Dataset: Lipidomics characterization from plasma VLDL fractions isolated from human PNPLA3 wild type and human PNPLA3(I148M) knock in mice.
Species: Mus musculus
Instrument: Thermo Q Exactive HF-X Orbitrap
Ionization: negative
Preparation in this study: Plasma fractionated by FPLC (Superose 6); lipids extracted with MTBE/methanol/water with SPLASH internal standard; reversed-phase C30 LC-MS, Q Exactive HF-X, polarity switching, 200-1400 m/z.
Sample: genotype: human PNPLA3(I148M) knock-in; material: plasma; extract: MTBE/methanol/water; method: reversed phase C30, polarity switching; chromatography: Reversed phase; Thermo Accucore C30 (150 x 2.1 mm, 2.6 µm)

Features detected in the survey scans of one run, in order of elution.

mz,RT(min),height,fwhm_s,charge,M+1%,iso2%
284.9429,5.34,5.9e4,37,-,-,-
519.9186,5.34,5.6e4,7,-,-,-
248.9326,5.36,7.1e4,6,-,-,-
245.9890,5.36,5.2e4,8,-,-,-
230.0414,5.37,4.9e4,6,-,-,-
472.9109,5.39,7.3e4,53,-,-,-
452.9234,5.40,6.4e4,28,-,-,-
480.9607,5.40,5.6e4,30,-,-,-
471.9432,5.42,5.6e4,25,-,-,-
540.9236,5.42,5.4e4,8,-,-,-
504.8775,5.42,5.4e4,55,-,-,-
638.8129,5.43,7.7e4,27,-,-,-
600.9194,5.45,5.6e4,22,-,-,-
548.8831,5.48,6.4e4,50,-,-,-
348.8592,5.51,2.1e5,5,-,-,-
250.9807,5.51,1.1e5,19,-,-,-
371.9011,5.51,7.9e4,5,-,-,-
239.9028,5.51,7.1e4,8,-,-,-
304.9149,5.51,5.7e4,5,-,-,-
616.8700,5.52,9.0e4,45,-,-,-
229.0080,5.52,6.5e4,19,-,-,-
632.8829,5.52,5.2e4,6,-,-,-
688.7869,5.54,4.8e4,6,-,-,-
607.8520,5.55,4.9e4,6,-,-,-
331.9730,5.57,6.6e4,37,-,-,-
536.9293,5.58,1.3e5,77,-,-,-
480.9606,5.58,4.8e4,8,-,-,-
208.0726,5.60,7.1e4,80,-,-,-
224.9801,5.61,9.9e4,12,-,-,-
250.9805,5.61,5.7e4,4,-,-,-
534.8669,5.62,6.0e4,13,-,-,-
262.9896,5.62,5.2e4,19,-,-,-
371.1191,5.64,5.3e4,17,-,-,-
242.1765,5.65,6.9e4,31,-,-,-
632.8832,5.67,5.0e4,5,-,-,-
245.9890,5.70,7.1e4,7,-,-,-
294.9540,5.71,7.3e4,4,-,-,-
505.9036,5.71,5.6e4,15,-,-,-
200.9190,5.71,5.5e4,10,-,-,-
227.0282,5.71,5.0e4,20,-,-,-
